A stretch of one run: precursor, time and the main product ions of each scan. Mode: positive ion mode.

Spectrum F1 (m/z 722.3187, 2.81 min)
#1 428.2235|999
#2 428.1533|48
#3 392.1725|69
#4 341.1892|43
#5 331.1681|213
#6 328.1726|78
#7 323.1779|84
#8 295.1175|40
#9 267.1219|65
#10 234.1133|32
#11 226.1234|112
#12 217.0861|46
#13 216.1022|50
#14 215.1434|43
#15 203.1219|42
#16 195.1166|32
#17 98.0617|33

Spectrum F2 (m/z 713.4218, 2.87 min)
#1 585.3408|31
#2 486.2684|728
#3 486.1821|41
#4 469.2412|86
#5 394.1725|32
#6 389.2132|36
#7 371.2024|79
#8 339.2113|305
#9 265.1249|37
#10 261.1511|41
#11 237.1293|39
#12 226.1243|999
#13 226.0963|91
#14 226.0838|33
#15 198.1284|167
#16 197.1333|41
#17 148.0638|73
#18 129.1051|117
#19 115.0891|144
#20 84.0825|68

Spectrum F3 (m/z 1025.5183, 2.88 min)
#1 672.7669|79
#2 571.3138|227
#3 503.2919|65
#4 385.8783|64
#5 329.1829|78
#6 288.9392|66
#7 230.1143|999
#8 215.1403|107
#9 171.0767|67
#10 152.1967|51
#11 142.0022|46
#12 120.0468|42

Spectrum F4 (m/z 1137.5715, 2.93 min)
#1 697.8828|43
#2 578.2883|999
#3 560.2817|91
#4 514.2917|102
#5 376.1921|369
#6 358.1797|61
#7 354.6885|37
#8 350.1389|433
#9 332.1289|95
#10 312.1927|88
#11 288.1018|43
#12 267.1339|58
#13 259.0762|45
#14 229.1554|482
#15 217.1190|367
#16 203.1024|49
#17 185.0122|35
#18 159.8481|36

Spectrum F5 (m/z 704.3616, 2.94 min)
#1 704.3719|320
#2 563.5158|290
#3 508.2506|111
#4 360.1981|56
#5 345.1834|999
#6 328.1569|145
#7 327.1727|124
#8 314.1757|56
#9 261.1285|77
#10 249.1087|53
#11 248.1279|78
#12 244.1334|107
#13 233.1323|99
#14 231.1013|99
#15 230.1178|138
#16 226.1228|527
#17 217.1219|81
#18 198.1271|98
#19 197.1318|159
#20 171.0788|70
#21 169.1364|263
#22 136.0780|206
#23 129.1042|82
#24 115.0881|158
#25 86.0975|98
#26 86.0611|107
#27 84.0817|54
#28 84.0456|90

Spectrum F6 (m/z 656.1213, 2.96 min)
#1 322.0706|778
#2 304.0604|49
#3 257.1008|65
#4 256.0930|538
#5 247.0387|171
#6 193.0280|58
#7 182.0689|74
#8 181.0609|999
#9 155.0816|243
#10 131.0452|76

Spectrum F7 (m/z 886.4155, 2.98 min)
#1 886.4153|129
#2 767.3575|39
#3 670.3411|999
#4 653.3147|188
#5 652.3312|34
#6 635.3044|83
#7 573.2889|84
#8 569.2942|43
#9 552.2675|33
#10 551.2835|95
#11 540.2307|31
#12 534.2551|34
#13 522.2199|99
#14 454.2317|33
#15 437.2407|171
#16 409.2463|119
#17 340.1877|76
#18 324.1562|418
#19 296.1617|83
#20 296.1247|60
#21 278.1143|31
#22 227.1031|204
#23 199.1080|61
#24 195.1130|90
#25 126.0549|32
#26 102.0548|31

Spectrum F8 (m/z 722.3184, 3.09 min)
#1 428.2257|999
#2 428.1541|62
#3 428.1237|32
#4 392.1752|63
#5 341.1907|41
#6 331.1697|206
#7 328.1742|83
#8 323.1799|72
#9 295.1188|43
#10 267.1231|69
#11 234.1146|32
#12 226.1244|116
#13 217.0872|39
#14 216.1035|52
#15 203.1228|36
#16 195.1174|35

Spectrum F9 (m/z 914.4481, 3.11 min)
#1 914.4550|768
#2 698.3422|999
#3 680.3330|190
#4 670.3475|384
#5 652.3255|50
#6 585.2581|479
#7 567.2467|140
#8 557.2629|70
#9 551.2883|47
#10 549.2371|104
#11 472.2808|53
#12 468.2508|103
#13 466.1957|61
#14 456.2133|251
#15 438.2039|212
#16 428.2187|74
#17 423.2278|62
#18 420.1926|222
#19 394.1770|204
#20 355.1642|203
#21 337.1544|162
#22 244.1309|58
#23 231.0995|79
#24 226.1202|86
#25 217.1204|219
#26 197.1657|49
#27 195.1142|92
#28 129.1031|413

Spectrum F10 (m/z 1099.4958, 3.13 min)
#1 871.3480|285
#2 854.3269|375
#3 853.3333|262
#4 743.2913|878
#5 742.2907|999
#6 741.2878|588
#7 725.2674|381
#8 614.2477|635
#9 613.2477|863
#10 612.2455|721
#11 611.2451|313
#12 596.2228|264
#13 595.2210|276
#14 502.2094|351
#15 501.2053|259
#16 485.1880|435
#17 484.1874|416
#18 372.1528|285
#19 371.1489|288
#20 370.1476|512
#21 369.1446|561
#22 339.2049|343
#23 258.1097|306
#24 243.1102|270
#25 242.0858|260
#26 241.0821|413
#27 229.1556|558
#28 226.0825|262

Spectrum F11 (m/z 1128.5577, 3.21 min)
#1 604.2956|999
#2 489.2330|330
#3 461.2388|58
#4 441.2342|61
#5 360.1910|97
#6 342.1809|42
#7 326.1708|155
#8 261.1233|145
#9 233.1284|134
#10 227.1026|145
#11 197.1283|74
#12 169.1334|89
#13 136.0756|58
#14 116.0705|36

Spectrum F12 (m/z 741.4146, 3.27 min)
#1 726.3986|60
#2 680.3162|236
#3 593.2840|109
#4 574.3027|80
#5 530.2914|67
#6 455.2400|61
#7 431.2231|127
#8 344.1886|999
#9 326.1779|91
#10 314.1777|113
#11 314.1382|58
#12 244.1339|71
#13 243.1388|232
#14 229.1226|170
#15 227.1221|83
#16 227.1068|351
#17 226.1225|158
#18 215.1434|161
#19 199.1116|254
#20 185.0948|61
#21 181.1001|69
#22 171.0794|80
#23 169.1365|71
#24 127.0882|59
#25 115.0882|81
#26 102.0565|61
#27 86.0978|267
#28 86.0612|68

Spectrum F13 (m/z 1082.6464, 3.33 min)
#1 698.4066|757
#2 680.3976|30
#3 528.3021|999
#4 510.2913|87
#5 482.2970|775
#6 464.2862|79
#7 454.3024|81
#8 383.2298|202
#9 381.2504|67
#10 365.2177|71
#11 318.1661|412
#12 312.1923|862
#13 300.1562|61
#14 294.1816|250
#15 268.1659|144
#16 228.1710|37
#17 217.1184|556
#18 215.1393|83
#19 211.1441|317
#20 199.1077|79
#21 183.1491|428
#22 171.1127|72
#23 143.1179|31

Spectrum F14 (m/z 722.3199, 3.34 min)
#1 428.2257|999
#2 428.1542|65
#3 428.1232|32
#4 392.1749|73
#5 341.1909|39
#6 331.1697|198
#7 328.1741|71
#8 323.1799|82
#9 295.1188|42
#10 267.1231|73
#11 234.1146|33
#12 226.1244|112
#13 217.0874|44
#14 216.1035|52
#15 203.1230|43
#16 195.1175|33

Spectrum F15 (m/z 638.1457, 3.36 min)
#1 308.0915|191
#2 257.0245|999
#3 244.1295|37
#4 233.0592|51
#5 221.0479|43
#6 179.0487|159
#7 178.0420|194
#8 162.0221|92
#9 143.0730|31
#10 130.0652|111

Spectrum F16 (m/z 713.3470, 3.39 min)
#1 543.2880|33
#2 414.2793|38
#3 383.2006|62
#4 355.2041|99
#5 331.1675|999
#6 331.1188|42
#7 314.1774|115
#8 313.1570|217
#9 269.1658|66
#10 226.1225|81
#11 217.1224|55
#12 216.1013|95
#13 212.1067|248
#14 159.0793|69
#15 155.0839|274
#16 129.1044|51
#17 127.0886|77
#18 86.0976|303

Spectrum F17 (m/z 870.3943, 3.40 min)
#1 852.3939|149
#2 672.3378|802
#3 671.3362|249
#4 637.3090|205
#5 636.3063|273
#6 553.2801|194
#7 552.2809|124
#8 524.2244|360
#9 523.2218|564
#10 522.2189|342
#11 438.2427|239
#12 437.2397|146
#13 410.2490|135
#14 409.2450|132
#15 326.1607|192
#16 325.1582|716
#17 324.1553|999
#18 297.1641|222
#19 297.1269|244
#20 296.1608|300
#21 296.1239|366
#22 279.1162|145
#23 278.1138|224
#24 228.1055|185
#25 227.1025|487
#26 199.1077|136
#27 196.1155|146
#28 195.1125|350

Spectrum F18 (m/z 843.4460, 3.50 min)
#1 843.4506|968
#2 779.3772|175
#3 744.3837|94
#4 728.3625|124
#5 724.3949|179
#6 625.3210|74
#7 595.3512|188
#8 567.3572|102
#9 496.2816|538
#10 468.2858|357
#11 397.2130|585
#12 383.1972|467
#13 369.2177|264
#14 355.2010|139
#15 326.1749|101
#16 300.1583|83
#17 284.1273|999
#18 256.1316|108
#19 254.1521|77
#20 244.1310|74
#21 230.1155|120
#22 229.1206|80
#23 227.1045|80
#24 197.1302|201
#25 169.1349|268
#26 155.0826|279
#27 129.1029|72
#28 127.0876|109

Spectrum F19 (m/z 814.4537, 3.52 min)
#1 760.4203|43
#2 742.4113|41
#3 529.3047|37
#4 517.3010|199
#5 487.2905|118
#6 440.2504|243
#7 418.2342|50
#8 388.2234|38
#9 321.1809|235
#10 312.1920|41
#11 311.1969|48
#12 303.1704|48
#13 293.1863|192
#14 291.1706|147
#15 284.1242|33
#16 265.1908|31
#17 263.1754|96
#18 244.1290|999
#19 227.1025|38
#20 217.1181|37
#21 216.1230|62
#22 183.1490|31
#23 180.1018|82
#24 169.1334|59
#25 147.0762|92

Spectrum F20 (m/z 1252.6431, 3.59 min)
#1 856.4376|759
#2 856.2509|31
#3 742.3868|34
#4 709.3844|127
#5 643.4532|32
#6 643.3290|999
#7 625.3223|34
#8 610.3176|139
#9 593.2985|33
#10 497.2356|54
#11 496.2748|216
#12 478.2619|46
#13 468.2819|95
#14 397.2091|413
#15 369.2138|222
#16 300.1561|35
#17 284.1245|694
#18 256.1289|79
#19 186.1241|79
#20 171.0764|36
#21 155.0814|122
#22 127.0867|35

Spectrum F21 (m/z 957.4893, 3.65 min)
#1 957.4873|195
#2 838.4305|81
#3 744.3776|736
#4 726.3668|44
#5 709.3874|134
#6 643.3303|114
#7 625.3199|156
#8 610.3206|132
#9 593.2955|41
#10 497.2367|46
#11 496.2774|241
#12 478.2675|36
#13 468.2824|112
#14 397.2097|576
#15 383.1938|38
#16 369.2141|323
#17 351.2035|31
#18 300.1562|60
#19 284.1249|999
#20 256.1295|98
#21 243.1347|33
#22 231.0980|30
#23 229.1189|31
#24 197.1288|43
#25 187.0713|44
#26 186.1239|88
#27 155.0815|190
#28 127.0865|46

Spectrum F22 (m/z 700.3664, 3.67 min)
#1 504.2547|219
#2 473.2515|90
#3 415.2276|70
#4 359.1990|105
#5 261.1283|64
#6 244.1336|999
#7 244.1028|53
#8 243.1387|35
#9 233.1328|154
#10 227.1068|66
#11 215.1424|32
#12 197.1319|105
#13 169.1364|206
#14 147.0788|130
#15 130.0519|39
#16 129.1043|53
#17 86.0976|69
#18 86.0612|36
#19 84.0819|38
#20 84.0457|33

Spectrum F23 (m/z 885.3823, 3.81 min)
#1 867.3700|63
#2 658.3660|151
#3 657.3627|86
#4 652.2826|351
#5 624.2867|103
#6 539.1982|999
#7 521.1873|226
#8 511.2032|117
#9 493.1937|76
#10 489.2704|321
#11 428.2144|60
#12 410.1569|515
#13 392.1465|96
#14 374.2080|68
#15 347.1924|66
#16 329.1828|80
#17 324.1561|223
#18 313.1036|900
#19 296.1608|57
#20 295.0932|285
#21 285.1090|582
#22 267.0981|146
#23 228.1344|58
#24 227.1029|376
#25 217.0822|89
#26 216.0983|122
#27 211.1440|79
#28 183.1493|80

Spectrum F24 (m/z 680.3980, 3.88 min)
#1 635.3376|37
#2 617.3278|47
#3 427.2552|101
#4 419.2292|51
#5 391.2344|61
#6 314.1713|999
#7 296.1609|94
#8 217.1187|270
#9 211.1448|35
#10 183.1496|37
#11 86.0965|105

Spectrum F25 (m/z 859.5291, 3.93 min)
#1 433.2442|145
#2 427.2920|83
#3 357.1760|36
#4 263.1392|813
#5 244.1296|33
#6 230.1129|31
#7 215.1392|999
#8 185.1646|58
#9 171.0765|41
#10 169.1336|36
#11 155.0816|34
#12 127.0864|37
#13 120.0807|31

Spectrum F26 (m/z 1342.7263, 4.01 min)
#1 684.3926|363
#2 683.3277|66
#3 682.3255|76
#4 659.3394|274
#5 489.2343|267
#6 455.2873|247
#7 427.2931|63
#8 415.2341|45
#9 387.2413|36
#10 356.2180|282
#11 329.1821|60
#12 268.1660|69
#13 245.1133|649
#14 243.1340|415
#15 230.1399|44
#16 230.1136|999
#17 217.1338|101
#18 215.1394|106
#19 213.0872|52

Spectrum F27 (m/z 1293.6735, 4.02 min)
#1 660.3412|240
#2 659.4490|32
#3 659.3380|247
#4 490.2361|194
#5 489.2330|313
#6 416.2321|49
#7 415.2342|67
#8 387.2388|52
#9 314.1709|38
#10 268.1652|74
#11 246.1158|166
#12 245.1127|999
#13 218.1361|52
#14 217.1331|223
#15 171.0763|36
#16 127.0860|32

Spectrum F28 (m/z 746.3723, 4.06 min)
#1 560.2829|74
#2 502.2762|60
#3 489.2439|293
#4 474.2803|34
#5 392.1899|54
#6 355.2048|44
#7 316.1718|40
#8 296.1660|34
#9 258.1496|36
#10 245.1179|999
#11 245.0864|54
#12 245.0736|31
#13 244.1335|32
#14 217.1376|213
#15 187.1109|57
#16 169.1000|39
#17 159.1154|91
#18 141.1043|52
#19 120.0826|58
#20 86.0976|33

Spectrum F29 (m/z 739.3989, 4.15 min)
#1 511.2973|450
#2 496.3233|72
#3 440.2594|234
#4 422.2487|124
#5 397.2533|66
#6 394.2543|44
#7 309.1619|74
#8 300.1979|539
#9 282.1868|36
#10 244.1337|999
#11 244.1030|55
#12 244.0896|32
#13 227.1068|47
#14 212.1068|438
#15 211.1479|170
#16 203.1430|34
#17 201.1271|31
#18 197.1319|56
#19 195.0796|59
#20 187.1109|66
#21 184.1113|55
#22 183.1524|311
#23 169.1364|151
#24 167.0844|54
#25 159.1154|89
#26 147.0788|137
#27 115.0884|32
#28 86.0977|97

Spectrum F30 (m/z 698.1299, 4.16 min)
#1 322.0703|776
#2 304.0602|47
#3 257.1006|64
#4 256.0928|528
#5 247.0385|165
#6 238.0826|31
#7 229.1548|42
#8 193.0277|62
#9 182.0686|74
#10 181.0609|999
#11 155.0815|271
#12 153.0659|30
#13 131.0452|74

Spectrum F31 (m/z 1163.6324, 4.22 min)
#1 668.3625|269
#2 651.3379|42
#3 440.2521|999
#4 423.2259|34
#5 343.1983|51
#6 326.1721|31
#7 309.1495|30
#8 229.1550|852
#9 212.1031|536
#10 201.1232|43
#11 195.0762|51
#12 184.1080|63
#13 167.0816|44

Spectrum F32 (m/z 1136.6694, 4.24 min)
#1 1136.6656|999
#2 1119.6422|39
#3 923.4322|40
#4 909.5005|47
#5 907.5615|425
#6 879.5678|82
#7 808.4932|123
#8 780.4962|64
#9 695.4081|38
#10 680.3989|236
#11 652.4033|53
#12 581.3301|260
#13 567.3139|41
#14 553.3341|53
#15 468.2458|408
#16 450.2366|34
#17 440.2502|51
#18 397.2097|28
#19 356.2218|39
#20 339.2029|259
#21 284.1236|45
#22 243.1364|44
#23 230.1139|51
#24 226.1186|454
#25 198.1236|64
#26 197.1281|25
#27 129.1020|29
#28 115.0862|51

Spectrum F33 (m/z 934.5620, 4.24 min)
#1 439.2917|999
#2 326.2076|839
#3 229.1550|382
#4 211.1442|302
#5 183.1492|296
#6 98.0600|41

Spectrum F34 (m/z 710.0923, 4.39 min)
#1 692.0948|257
#2 674.0823|39
#3 602.0819|36
#4 579.0827|48
#5 489.0692|523
#6 471.0583|999
#7 470.9776|44
#8 453.0477|182
#9 445.0803|42
#10 443.0632|243
#11 427.0680|51
#12 425.0522|194
#13 420.0479|45
#14 402.0362|591
#15 384.0254|379
#16 374.0405|103
#17 358.0446|96
#18 356.0288|394
#19 346.0447|37
#20 333.0130|34
#21 328.0334|67
#22 315.0021|80
#23 266.0164|35
#24 222.0438|138
#25 215.1428|41
#26 194.0481|192
#27 137.0255|60
#28 86.0976|38

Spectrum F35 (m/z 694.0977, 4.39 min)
#1 694.0955|173
#2 607.0654|131
#3 589.0540|47
#4 579.0704|72
#5 558.0811|124
#6 540.0706|100
#7 530.0861|71
#8 512.0753|82
#9 507.0698|81
#10 489.0596|395
#11 471.0493|999
#12 461.0649|78
#13 453.0392|282
#14 443.0545|444
#15 425.0446|337
#16 420.0392|94
#17 415.0602|52
#18 402.0286|666
#19 384.0183|348
#20 374.0335|220
#21 358.0380|68
#22 356.0224|317
#23 333.0064|57
#24 314.9966|94
#25 224.0557|518
#26 206.0450|157
#27 178.0500|54
#28 137.0234|271

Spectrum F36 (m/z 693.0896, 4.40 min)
#1 693.0863|425
#2 665.0900|167
#3 607.0634|158
#4 579.0691|201
#5 551.5004|133
#6 520.0317|181
#7 492.0367|266
#8 489.0586|604
#9 471.0484|945
#10 461.0638|386
#11 453.0377|267
#12 443.0536|772
#13 442.0454|169
#14 433.0699|226
#15 425.0435|556
#16 415.0594|227
#17 402.0279|602
#18 384.0175|876
#19 374.0328|387
#20 356.0215|999
#21 355.0135|245
#22 332.0210|128
#23 314.9955|186
#24 224.0555|240
#25 223.0473|324
#26 206.0445|147
#27 137.0231|373
#28 86.0962|138

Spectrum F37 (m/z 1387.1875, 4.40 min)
#1 694.0945|999
#2 666.1007|77
#3 607.0636|136
#4 589.0533|34
#5 579.0692|70
#6 558.0806|83
#7 540.0696|63
#8 530.0854|42
#9 512.0744|38
#10 507.0693|50
#11 489.0587|250
#12 471.0486|410
#13 461.0640|53
#14 453.0383|112
#15 443.0540|189
#16 425.0439|161
#17 415.0601|31
#18 402.0283|180
#19 384.0178|186
#20 374.0331|55
#21 356.0215|134
#22 314.9963|37
#23 224.0552|121
#24 206.0446|54
#25 137.0231|67

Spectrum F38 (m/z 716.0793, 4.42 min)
#1 647.0700|146
#2 629.0582|155
#3 598.0854|208
#4 580.0743|388
#5 575.5150|180
#6 520.2850|89
#7 511.0514|999
#8 493.0407|704
#9 449.0505|220
#10 424.0183|166
#11 406.0064|71
#12 405.0598|420
#13 357.2202|661
#14 340.1937|106
#15 326.2132|98
#16 246.0419|152
#17 243.1387|147
#18 242.1548|95
#19 233.1321|88
#20 230.1179|84
#21 226.1229|411
#22 198.1272|70
#23 197.1320|164
#24 183.1523|110
#25 169.1365|131
#26 136.0779|151
#27 115.0883|75
#28 86.0977|151

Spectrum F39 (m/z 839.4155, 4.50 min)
#1 644.3325|638
#2 643.3299|197
#3 594.2960|46
#4 497.2794|210
#5 496.2772|130
#6 481.2125|47
#7 480.2087|34
#8 469.2843|68
#9 468.2806|46
#10 398.2124|359
#11 397.2094|388
#12 370.2170|169
#13 369.2139|201
#14 300.1562|46
#15 285.1280|488
#16 284.1249|999
#17 257.1328|56
#18 256.1296|117
#19 247.1291|51
#20 243.1341|32
#21 197.1285|36
#22 185.1653|41
#23 156.0849|56
#24 155.0815|269
#25 127.0866|48

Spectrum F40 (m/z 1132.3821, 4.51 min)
#1 439.2912|999
#2 326.2077|109
#3 324.2281|311
#4 229.1549|148
#5 211.1442|441
#6 183.1493|377
#7 116.0707|99

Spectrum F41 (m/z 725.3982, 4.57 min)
#1 610.3474|95
#2 576.3628|45
#3 439.3006|44
#4 400.2061|999
#5 400.1429|43
#6 383.1796|89
#7 382.1948|56
#8 376.2312|105
#9 372.2104|630
#10 355.1832|64
#11 327.1877|70
#12 326.2140|100
#13 287.1197|147
#14 270.0927|173
#15 259.1238|434
#16 252.0817|56
#17 251.1548|123
#18 241.1128|93
#19 232.1125|169
#20 229.1590|50
#21 223.1594|100
#22 214.1014|235
#23 211.1478|260
#24 183.1524|353
#25 150.0574|53
#26 116.0723|89
#27 110.0729|152
#28 86.0976|69

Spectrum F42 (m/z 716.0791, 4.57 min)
#1 647.0706|228
#2 629.0587|124
#3 598.0862|274
#4 580.0748|491
#5 575.5155|605
#6 511.0516|999
#7 493.0413|840
#8 489.2802|417
#9 484.2478|92
#10 449.0495|223
#11 424.0192|193
#12 405.0604|469
#13 393.1855|107
#14 344.1891|179
#15 327.2171|376
#16 326.2140|636
#17 246.0424|215
#18 244.1345|149
#19 230.1183|161
#20 229.1593|301
#21 227.1054|102
#22 226.1223|91
#23 211.1466|92
#24 200.1431|100
#25 183.1525|214
#26 110.0724|91
#27 86.0977|479
#28 84.0456|118

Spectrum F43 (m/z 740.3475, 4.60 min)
#1 440.2596|222
#2 423.2334|44
#3 398.1625|30
#4 366.2279|99
#5 365.2251|78
#6 309.1514|71
#7 264.1392|42
#8 245.1375|99
#9 244.1336|234
#10 229.1590|999
#11 229.1307|48
#12 215.1432|125
#13 212.1069|408
#14 211.1466|31
#15 211.0750|64
#16 197.1317|63
#17 195.0797|54
#18 184.1115|56
#19 183.1527|76
#20 169.1356|31
#21 167.0844|99
#22 147.0789|54
#23 120.0827|39
#24 86.0976|133
#25 84.0815|34

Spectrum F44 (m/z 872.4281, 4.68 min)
#1 872.4365|999
#2 855.4093|195
#3 789.3615|414
#4 783.4239|164
#5 772.3351|213
#6 758.3931|71
#7 757.4059|22
#8 745.3708|25
#9 728.3467|15
#10 700.3499|283
#11 675.3177|161
#12 674.3354|36
#13 615.3335|70
#14 578.2645|16
#15 532.2581|79
#16 527.3005|14
#17 230.1155|23
#18 96.9334|19

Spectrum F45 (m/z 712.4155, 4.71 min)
#1 695.4005|83
#2 599.3424|446
#3 502.2890|52
#4 484.2758|67
#5 467.2497|175
#6 456.2815|111
#7 439.2544|999
#8 425.2266|53
#9 397.2320|117
#10 328.1715|51
#11 320.1783|352
#12 300.1768|87
#13 292.1832|187
#14 245.1337|64
#15 229.1591|858
#16 223.1233|267
#17 217.1377|212
#18 195.1274|83
#19 183.1273|389
#20 181.1003|155
#21 180.0800|234
#22 166.1006|69
#23 153.1049|175
#24 152.0843|118
#25 141.1046|382
#26 120.0826|55
#27 112.0886|116
#28 96.0822|65

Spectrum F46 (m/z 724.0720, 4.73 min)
#1 696.0887|428
#2 678.0784|104
#3 637.0517|118
#4 609.0567|143
#5 560.0721|201
#6 558.0920|393
#7 540.0801|218
#8 530.0966|181
#9 512.0851|259
#10 494.0743|205
#11 489.0691|213
#12 473.0373|117
#13 471.0580|514
#14 461.0741|125
#15 453.0474|264
#16 443.0630|480
#17 425.0521|321
#18 420.0463|96
#19 402.0361|670
#20 384.0251|584
#21 374.0404|305
#22 358.0448|150
#23 356.0286|575
#24 315.0022|179
#25 271.0108|162
#26 254.0341|319
#27 244.1335|999
#28 147.0787|174

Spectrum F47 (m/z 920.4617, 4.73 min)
#1 920.4688|57
#2 866.4262|134
#3 848.4147|96
#4 836.4144|132
#5 588.3022|558
#6 523.2542|147
#7 495.2614|40
#8 493.2433|131
#9 491.2498|65
#10 471.2229|46
#11 344.1813|999
#12 326.1700|52
#13 315.1561|48
#14 297.1447|72
#15 279.1339|280
#16 261.1234|160
#17 251.1389|238
#18 249.1234|276
#19 245.1275|70
#20 229.1180|119
#21 227.1026|363
#22 223.1437|43
#23 221.1283|140
#24 217.1335|168
#25 216.1230|68
#26 199.1075|191
#27 180.1017|105
#28 150.0909|61

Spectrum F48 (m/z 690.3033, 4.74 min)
#1 592.3245|255
#2 564.3300|194
#3 382.1882|237
#4 365.1613|281
#5 354.1929|280
#6 337.1664|50
#7 312.0750|191
#8 269.1038|129
#9 252.0771|380
#10 241.1088|240
#11 214.0977|999
#12 212.0822|30
#13 183.1493|84

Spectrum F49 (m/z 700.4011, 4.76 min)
#1 683.3914|172
#2 656.4241|35
#3 655.3973|412
#4 601.3513|62
#5 575.3303|57
#6 572.3573|999
#7 572.2485|49
#8 554.3472|73
#9 526.3490|74
#10 475.3011|213
#11 462.2446|98
#12 457.2908|61
#13 429.2960|477
#14 376.2299|50
#15 244.1350|40
#16 229.1599|86
#17 227.1280|44
#18 226.1246|101
#19 217.1393|49
#20 197.1336|47
#21 183.1526|40
#22 169.1375|65
#23 147.0794|41
#24 142.0894|50
#25 120.0835|49
#26 101.0731|42
#27 86.0984|118
#28 84.0462|71

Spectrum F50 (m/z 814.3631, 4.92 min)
#1 796.3456|110
#2 699.2966|72
#3 681.2838|281
#4 653.2891|93
#5 568.2008|90
#6 489.1599|241
#7 471.1494|266
#8 461.1660|149
#9 443.1553|251
#10 439.2909|181
#11 358.0665|64
#12 356.1234|89
#13 348.0825|483
#14 330.0718|999
#15 326.2074|364
#16 324.2277|105
#17 314.0772|106
#18 304.0929|193
#19 302.0765|54
#20 300.0620|65
#21 270.0878|65
#22 243.0410|63
#23 229.1545|109
#24 217.0609|317
#25 211.1442|468
#26 209.1283|48
#27 183.1493|610
#28 116.0706|187

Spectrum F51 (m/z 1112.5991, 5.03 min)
#1 1112.5930|238
#2 914.4617|999
#3 809.4175|33
#4 781.4598|366
#5 682.3926|77
#6 654.3970|36
#7 653.4016|54
#8 583.3240|373
#9 555.3303|66
#10 486.2691|49
#11 472.2914|92
#12 460.2027|38
#13 455.2652|212
#14 442.1931|40
#15 427.2705|115
#16 358.2119|60
#17 342.1808|206
#18 332.1446|61
#19 245.1279|116
#20 217.1331|117
#21 217.0813|41
#22 195.1122|31
#23 120.0801|125

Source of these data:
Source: Escherichia coli
Mass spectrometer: Orbitrap ID-X
Study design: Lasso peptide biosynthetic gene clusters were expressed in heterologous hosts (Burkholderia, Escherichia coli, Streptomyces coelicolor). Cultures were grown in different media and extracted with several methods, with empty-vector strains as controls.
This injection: method: Orbitrap ID-X LC-MS/MS; extract: XAD resin
Project: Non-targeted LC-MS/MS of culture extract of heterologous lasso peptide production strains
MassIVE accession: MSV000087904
